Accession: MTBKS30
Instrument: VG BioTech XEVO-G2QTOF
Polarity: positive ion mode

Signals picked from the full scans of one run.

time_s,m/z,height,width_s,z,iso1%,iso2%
159,288.012,1.8e2,13,-,-,-
159,409.009,1.4e2,3,-,-,-
160,408.014,4.2e2,4,-,-,-
160,551.126,3.0e2,5,-,-,-
160,175.060,2.3e2,5,-,-,-
160,760.091,2.0e2,5,-,-,-
160,1063.284,1.6e2,4,-,-,-
161,747.151,3.3e2,6,1,34,-
161,139.041,1.7e2,7,-,-,-
161,733.156,1.6e2,8,-,-,-
162,335.079,4.2e2,6,-,-,-
162,135.043,4.1e2,4,-,-,-
162,601.088,2.8e2,7,-,-,-
162,157.051,2.4e2,7,-,-,-
162,761.114,2.1e2,5,-,-,-
162,869.218,1.6e2,5,-,-,-
162,147.069,1.4e2,6,-,-,-
163,307.085,2.8e2,8,-,-,-
163,392.154,2.6e2,4,-,-,-
163,1471.300,2.6e2,4,-,-,-
163,1114.199,2.4e2,7,-,-,-
163,601.072,2.4e2,5,-,-,-
163,377.085,2.3e2,7,-,-,-
163,186.054,1.8e2,6,-,-,-
163,1470.295,1.6e2,3,-,-,-
163,454.028,1.5e2,6,-,-,-
163,183.068,1.4e2,4,-,-,-
164,447.108,2.9e2,8,-,-,-
164,287.120,2.3e2,4,-,-,-
164,498.014,2.1e2,6,1,38,-
164,397.077,1.6e2,6,-,-,-
165,689.175,3.0e2,9,-,-,-
165,710.203,2.7e2,5,-,-,-
165,408.022,2.3e2,3,-,-,-
166,497.999,1.6e2,4,-,-,-
166,449.041,2.9e2,4,-,-,-
166,149.931,1.6e2,8,-,-,-
169,186.956,1.9e2,6,-,-,-
169,169.088,1.6e2,10,-,-,-
169,127.076,1.4e2,5,-,-,-
170,146.060,3.0e2,1,-,-,-
170,281.106,1.7e2,5,-,-,-
170,164.070,1.6e2,5,-,-,-
170,327.109,3.0e2,4,-,-,-
170,171.992,1.9e2,8,-,-,-
170,707.173,1.8e2,5,-,-,-
170,531.147,1.4e2,6,-,-,-
171,250.132,4.2e2,5,2,38,-
171,89.503,1.7e2,2,-,-,-
171,190.085,1.7e2,3,-,-,-
171,191.082,1.6e2,3,-,-,-
172,353.089,3.8e2,3,-,-,-
172,202.951,3.5e2,7,-,-,-
172,143.038,1.4e2,3,-,-,-
172,302.125,2.2e2,3,-,-,-
172,202.945,1.8e2,7,-,-,-
172,137.060,1.7e2,12,-,-,-
172,154.989,2.0e2,5,-,-,-
172,241.617,1.9e2,2,-,-,-
172,129.020,1.4e2,9,-,-,-
172,344.126,1.4e2,3,-,-,-
173,344.110,3.4e2,5,-,-,-
173,222.117,1.3e2,5,-,-,-
173,127.076,1.3e2,3,-,-,-
174,320.150,1.9e2,5,-,-,-
174,692.185,3.6e2,6,-,-,-
174,762.096,1.6e2,5,-,-,-
177,186.954,2.9e2,10,-,-,-
177,465.107,2.5e2,6,-,-,-
177,127.074,1.8e2,3,-,-,-
177,705.168,1.4e2,5,-,-,-
177,627.157,4.2e2,4,-,-,-
177,141.957,3.1e2,8,-,-,-
177,689.165,2.4e2,4,-,-,-
177,762.119,1.5e2,3,-,-,-
177,707.181,2.3e2,5,-,-,-
178,515.128,1.9e2,5,-,-,-
178,265.151,2.3e2,2,-,-,-
178,153.127,1.4e2,8,-,-,-
179,279.138,2.3e2,3,-,-,-
179,262.115,1.7e2,1,-,-,-
179,182.987,1.5e2,5,-,-,-
179,169.977,3.5e2,8,-,-,-
179,202.949,3.0e2,6,-,-,-
179,130.008,2.7e2,2,-,-,-
179,153.089,1.3e2,8,-,-,-
179,199.987,1.3e2,9,-,-,-
179,182.984,2.8e2,3,-,-,-
179,265.155,1.9e2,3,-,-,-
179,141.954,1.5e2,2,-,-,-
179,130.049,1.5e2,2,-,-,-
180,111.020,4.0e2,3,-,-,-
180,387.204,2.2e2,2,-,-,-
180,156.967,2.2e2,2,-,-,-
180,159.965,1.7e2,3,-,-,-
180,180.104,2.1e2,2,-,-,-
180,171.992,1.9e2,3,-,-,-
180,515.116,3.2e2,3,-,-,-
180,165.091,2.6e2,4,-,-,-
180,89.505,1.4e2,4,-,-,-
181,128.950,3.2e2,11,-,-,-
181,110.019,3.1e2,5,-,-,-
181,919.283,2.0e2,8,-,-,-
181,241.618,1.6e2,3,-,-,-
181,169.971,1.5e2,3,-,-,-
182,130.158,3.2e2,3,-,-,-
182,250.128,2.8e2,5,-,-,-
182,112.016,1.4e2,4,-,-,-
182,182.989,1.3e2,5,-,-,-
182,169.085,1.5e2,10,-,-,-
183,796.176,2.2e2,4,-,-,-
183,384.160,1.9e2,3,-,-,-
183,308.091,1.7e2,9,-,-,-
183,405.126,1.6e2,5,-,-,-
184,175.150,2.8e2,4,-,-,-
184,482.012,1.4e2,5,-,-,-
186,354.098,1.8e2,9,-,-,-
186,186.959,2.1e2,14,-,-,-
186,181.087,1.6e2,6,-,-,-
187,167.107,1.4e2,7,-,-,-
187,426.233,1.4e2,3,-,-,-
188,181.051,2.3e2,7,-,-,-
188,130.049,1.7e2,7,-,-,-
188,171.150,1.3e2,6,-,-,-
188,344.129,4.5e2,3,-,-,-
188,795.188,3.6e2,5,-,-,-
188,419.135,2.4e2,5,-,-,-
188,450.110,2.0e2,3,-,-,-
188,182.986,1.4e2,3,-,-,-
189,353.091,3.2e2,3,-,-,-
190,760.244,2.9e2,4,-,-,-
190,920.282,1.9e2,3,-,-,-
190,308.096,1.8e2,6,-,-,-
190,199.992,1.4e2,9,-,-,-
191,613.167,1.9e2,7,-,-,-
191,143.038,1.7e2,5,-,-,-
191,707.183,1.5e2,9,-,-,-
191,190.955,1.3e2,3,-,-,-
192,325.069,1.9e2,5,-,-,-
194,517.135,3.1e2,6,-,-,-
194,128.949,2.7e2,7,-,-,-
194,154.991,2.4e2,4,-,-,-
194,112.021,1.9e2,6,-,-,-
194,199.987,1.6e2,6,-,-,-
194,709.217,1.6e2,9,-,-,-
194,171.153,1.5e2,4,-,-,-
194,145.027,4.1e2,4,-,-,-
194,709.195,3.8e2,5,1,29,-
194,130.010,2.2e2,6,-,-,-
194,414.175,2.2e2,3,-,-,-
194,288.018,1.9e2,6,-,-,-
195,325.075,1.6e2,3,-,-,-
195,407.086,4.0e2,4,-,-,-
195,416.698,1.8e2,3,-,-,-
195,355.090,1.6e2,4,-,-,-
195,319.131,1.5e2,6,-,-,-
195,410.171,2.4e2,3,-,-,-
195,949.251,1.6e2,2,-,-,-
196,406.164,2.0e2,2,-,-,-
196,279.141,2.2e2,2,-,-,-
196,169.088,1.4e2,3,-,-,-
196,245.183,1.4e2,1,-,-,-
197,406.158,1.9e2,4,-,-,-
197,448.226,1.3e2,4,-,-,-
197,147.118,2.0e2,2,-,-,-
197,456.066,1.7e2,2,-,-,-
197,457.086,1.6e2,2,-,-,-
197,279.129,1.4e2,3,-,-,-
197,421.197,1.2e2,4,-,-,-
197,186.956,3.8e2,2,-,-,-
197,157.997,3.3e2,3,-,-,-
197,171.994,2.4e2,2,-,-,-
197,125.095,2.2e2,4,-,-,-
197,113.964,1.8e2,1,-,-,-
197,130.051,1.4e2,3,-,-,-
197,191.144,1.3e2,1,-,-,-
198,325.145,3.7e2,3,-,-,-
198,127.076,2.3e2,8,-,-,-
198,167.105,1.6e2,3,-,-,-
198,112.018,2.6e2,2,-,-,-
198,406.170,1.9e2,2,-,-,-
198,374.142,1.9e2,2,-,-,-
198,517.125,1.5e2,5,-,-,-
198,182.985,2.4e2,9,-,-,-
198,293.112,2.1e2,3,-,-,-
198,182.087,2.0e2,2,-,-,-
198,949.256,1.7e2,1,-,-,-
198,178.052,1.3e2,2,-,-,-
199,395.075,3.2e2,2,-,-,-
199,182.081,3.0e2,2,-,-,-
199,199.984,1.7e2,1,-,-,-
199,175.088,1.6e2,2,-,-,-
199,141.960,2.1e2,2,-,-,-
199,145.049,1.4e2,2,-,-,-
199,202.952,3.5e2,3,-,-,-
199,171.994,2.6e2,10,-,-,-
200,183.104,1.7e2,5,-,-,-
200,148.060,1.7e2,3,-,-,-
200,220.064,1.5e2,1,-,-,-
200,163.112,1.5e2,2,-,-,-
